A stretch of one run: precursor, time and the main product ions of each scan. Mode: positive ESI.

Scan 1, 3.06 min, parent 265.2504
135.116   199,
149.133   101,
195.036   10000,
196.964   285,
223.976   213,
241.987   164,
247.242   310,
253.090   1130,
253.172   119,
265.254   1831

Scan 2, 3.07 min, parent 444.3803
59.063   1059,
195.035   671,
265.258   1231,
274.976   1488,
283.169   909,
283.263   927,
315.183   941,
339.289   10000,
427.308   1168,
444.375   648

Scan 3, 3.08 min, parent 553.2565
184.073   5269,
185.077   1185,
265.255   458,
339.290   4019,
419.181   588,
427.309   803,
444.273   477,
444.335   831,
479.200   796,
553.256   10000

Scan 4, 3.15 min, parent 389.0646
116.968   1288,
134.979   200,
152.989   187,
195.037   10000,
329.009   190,
367.284   2925,
371.056   2120,
389.067   665

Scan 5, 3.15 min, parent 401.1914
152.991   148,
195.036   10000,
289.067   150,
301.154   117,
329.007   227,
367.282   893,
369.898   104,
371.055   1699,
389.067   569,
401.194   1385

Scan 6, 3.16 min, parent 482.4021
165.090   5249,
195.036   7065,
237.083   10000,
283.178   1421,
415.210   1887,
415.283   728,
431.113   688,
431.249   405,
431.390   9771,
482.405   2583

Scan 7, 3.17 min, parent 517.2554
148.889   508,
195.036   640,
232.982   1206,
237.083   1392,
250.995   1599,
269.005   1405,
283.175   726,
431.390   2139,
482.409   1033,
517.256   10000

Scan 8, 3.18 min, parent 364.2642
253.254   1849,
255.259   629,
271.262   617,
283.266   977,
323.227   2708,
327.290   10000,
329.297   4148,
341.237   3167,
345.302   2598,
347.307   2233

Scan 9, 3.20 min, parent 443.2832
217.018   7495,
308.240   165,
309.211   7246,
323.227   2417,
327.221   10000,
341.237   3342,
345.232   832,
359.251   265,
383.249   2667,
411.048   1962

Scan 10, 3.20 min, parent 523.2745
217.018   2272,
239.000   6167,
309.211   2944,
323.227   1017,
327.222   9644,
341.237   3250,
345.233   901,
383.248   1423,
443.269   10000,
523.272   2075

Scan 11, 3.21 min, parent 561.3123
217.018   10000,
239.001   1320,
327.223   448,
329.244   239,
367.282   1173,
443.267   759,
519.287   495,
523.273   775,
523.356   357,
561.312   1989

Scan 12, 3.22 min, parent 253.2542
59.064   4365,
88.937   216,
116.969   4043,
134.979   279,
152.990   293,
195.037   10000

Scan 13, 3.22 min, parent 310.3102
57.073   115,
195.036   10000,
228.232   1744,
253.089   654,
310.312   2717

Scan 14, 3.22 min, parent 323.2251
138.030   105,
195.036   8325,
228.234   4006,
253.093   925,
271.165   110,
299.185   116,
310.161   227,
310.252   1001,
310.314   6006,
323.228   10000

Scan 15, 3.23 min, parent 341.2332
84.092   524,
195.037   6214,
228.231   5310,
243.137   494,
253.088   858,
259.065   511,
310.311   7106,
323.188   513,
323.204   1336,
323.226   10000

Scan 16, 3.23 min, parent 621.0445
310.311   654,
323.227   1741,
324.909   573,
341.237   3545,
342.918   1123,
427.014   4065,
445.023   5645,
475.285   2451,
603.030   5215,
621.040   10000

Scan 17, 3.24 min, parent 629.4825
269.005   1104,
341.236   1343,
342.919   1859,
360.927   1185,
427.017   1929,
445.026   7998,
603.030   5659,
621.039   10000,
621.239   875,
629.480   8945

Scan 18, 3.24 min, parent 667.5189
309.212   1050,
323.226   438,
327.222   1566,
341.238   518,
445.023   973,
603.027   864,
621.044   1350,
629.404   960,
629.479   3584,
667.519   10000

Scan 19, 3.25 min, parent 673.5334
309.211   523,
327.220   1726,
329.244   1238,
341.238   616,
383.248   418,
621.040   725,
629.415   606,
629.476   1272,
667.521   10000,
673.535   1317

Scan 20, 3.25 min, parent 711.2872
324.911   344,
329.244   803,
342.919   446,
367.284   799,
427.012   5005,
445.023   6230,
629.479   526,
667.521   3181,
673.534   869,
711.287   10000

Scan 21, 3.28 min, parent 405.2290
195.036   2900,
211.031   1051,
314.276   643,
323.226   5103,
341.237   10000,
355.253   295,
359.247   804,
364.252   905,
387.050   235,
405.229   4551

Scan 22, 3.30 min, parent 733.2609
195.036   1554,
314.278   1010,
323.227   2603,
341.237   7939,
359.246   1055,
405.230   3481,
448.993   10000,
615.183   1995,
673.364   974,
733.263   7896

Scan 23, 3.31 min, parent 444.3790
59.064   10000,
165.091   596,
233.191   420,
277.214   429,
315.183   2333,
328.221   607,
342.237   334,
427.303   2522,
427.330   977,
444.380   5176

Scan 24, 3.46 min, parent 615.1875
399.363   382,
403.357   585,
421.231   586,
427.359   557,
445.370   2627,
463.380   2664,
481.214   461,
555.256   1721,
556.172   1373,
615.186   10000

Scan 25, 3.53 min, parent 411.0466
217.018   10000,
341.306   3062,
411.048   1663

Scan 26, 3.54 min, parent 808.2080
323.227   1847,
341.237   4355,
359.250   266,
396.995   243,
397.263   620,
457.284   4697,
555.175   201,
614.182   9863,
616.176   169,
808.211   10000

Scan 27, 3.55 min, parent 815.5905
323.227   968,
341.237   1714,
397.264   934,
457.285   8979,
603.032   780,
614.183   9609,
663.523   751,
755.570   2632,
808.209   8628,
815.595   10000

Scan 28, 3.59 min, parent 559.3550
201.044   1636,
219.055   1333,
365.325   564,
380.098   118,
381.299   10000,
559.355   3210

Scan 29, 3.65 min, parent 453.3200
181.954   295,
341.304   1057,
365.323   8403,
395.312   249,
413.330   1058,
431.338   573,
448.207   333,
448.230   141,
448.365   600,
453.318   10000

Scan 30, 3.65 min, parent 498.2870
323.224   926,
341.237   600,
341.310   546,
365.325   3655,
431.339   442,
453.318   10000,
457.283   1740,
462.263   341,
480.279   917,
498.287   852

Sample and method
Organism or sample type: Mus musculus
Time: 10.5 months of age
Treatment: control diet (maternal)
Method: QTOF positive mode
Material: plasma
Data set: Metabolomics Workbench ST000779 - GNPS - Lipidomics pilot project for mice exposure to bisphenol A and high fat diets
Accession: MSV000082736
